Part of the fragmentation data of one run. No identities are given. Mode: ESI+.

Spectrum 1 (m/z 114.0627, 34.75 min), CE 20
strong (>30%): 70.0647 114.0667

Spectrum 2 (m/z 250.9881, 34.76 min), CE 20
strong (>30%): 196.9644 223.9742 241.9865 250.9878

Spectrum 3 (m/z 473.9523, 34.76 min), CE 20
strong (>30%): 464.9575 473.9555

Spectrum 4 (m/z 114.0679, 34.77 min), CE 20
strong (>30%): 70.0656 114.0654

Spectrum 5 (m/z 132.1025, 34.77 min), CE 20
strong (>30%): 86.0965

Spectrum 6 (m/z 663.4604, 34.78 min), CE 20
strong (>30%): 663.4550

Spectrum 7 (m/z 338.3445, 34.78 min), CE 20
strong (>30%): 90.0542 338.3416

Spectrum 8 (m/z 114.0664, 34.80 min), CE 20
strong (>30%): 70.0652 114.0654

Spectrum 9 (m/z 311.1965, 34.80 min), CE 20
strong (>30%): 91.0544 149.0223

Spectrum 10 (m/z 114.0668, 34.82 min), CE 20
strong (>30%): 70.0652 114.0662

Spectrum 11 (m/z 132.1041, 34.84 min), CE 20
strong (>30%): 86.0962
medium (5-30%): 69.0700

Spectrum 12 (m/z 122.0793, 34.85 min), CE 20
strong (>30%): 122.0956

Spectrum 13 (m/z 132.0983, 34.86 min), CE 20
strong (>30%): 86.0960

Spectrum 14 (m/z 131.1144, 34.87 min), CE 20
strong (>30%): 86.0960
medium (5-30%): 89.0711

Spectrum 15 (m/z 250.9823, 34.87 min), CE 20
strong (>30%): 196.9642 223.9752 241.9868 250.9855

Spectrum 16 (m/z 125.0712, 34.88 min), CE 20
strong (>30%): 84.0448 125.0702

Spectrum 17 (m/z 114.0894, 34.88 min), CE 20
strong (>30%): 70.0655

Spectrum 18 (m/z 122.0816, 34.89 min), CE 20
strong (>30%): 84.0437

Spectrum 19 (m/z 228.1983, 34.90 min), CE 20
strong (>30%): 67.0543 81.0700 95.0856 109.1012

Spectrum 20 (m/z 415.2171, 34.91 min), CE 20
strong (>30%): 119.0848

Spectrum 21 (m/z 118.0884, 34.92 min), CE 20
strong (>30%): 72.0811
medium (5-30%): 73.0843

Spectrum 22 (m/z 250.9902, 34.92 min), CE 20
strong (>30%): 196.9650 223.9757 241.9877 250.9866

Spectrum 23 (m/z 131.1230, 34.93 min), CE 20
strong (>30%): 86.0966
medium (5-30%): 69.0704

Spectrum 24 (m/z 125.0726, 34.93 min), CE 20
strong (>30%): 125.0713

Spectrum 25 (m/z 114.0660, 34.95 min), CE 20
strong (>30%): 70.0647 114.0662

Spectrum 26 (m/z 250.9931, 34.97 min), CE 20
strong (>30%): 196.9643 223.9748 241.9874

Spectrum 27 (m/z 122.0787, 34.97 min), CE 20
strong (>30%): 122.0952

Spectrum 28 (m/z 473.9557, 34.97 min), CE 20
strong (>30%): 473.9583

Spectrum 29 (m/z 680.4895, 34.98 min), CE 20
strong (>30%): 663.4569 664.4587
medium (5-30%): 607.3914 665.4610

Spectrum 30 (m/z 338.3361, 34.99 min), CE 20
strong (>30%): 90.0547

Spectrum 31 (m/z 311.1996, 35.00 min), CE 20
strong (>30%): 91.0539 311.2000
medium (5-30%): 149.0224

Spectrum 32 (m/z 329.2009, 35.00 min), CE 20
strong (>30%): 91.0542
medium (5-30%): 149.0252

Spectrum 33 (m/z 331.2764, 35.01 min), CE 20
strong (>30%): 91.0544 149.0238

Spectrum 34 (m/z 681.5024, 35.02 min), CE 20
strong (>30%): 663.4531 664.4543
medium (5-30%): 607.3945 665.4615

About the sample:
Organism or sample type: Homo sapiens
Acquired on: Bruker Impact II QqTOF
Run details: method: HILIC; SeQuant ZIC-pHILIC Column; Bruker Impact II QqTOF; material: serum; clinical group: compensated NAFLD-related cirrhosis; chromatography: HILIC; SeQuant ZIC-pHILIC Column
Data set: Cirrhosis-related metabolomics study
Accession: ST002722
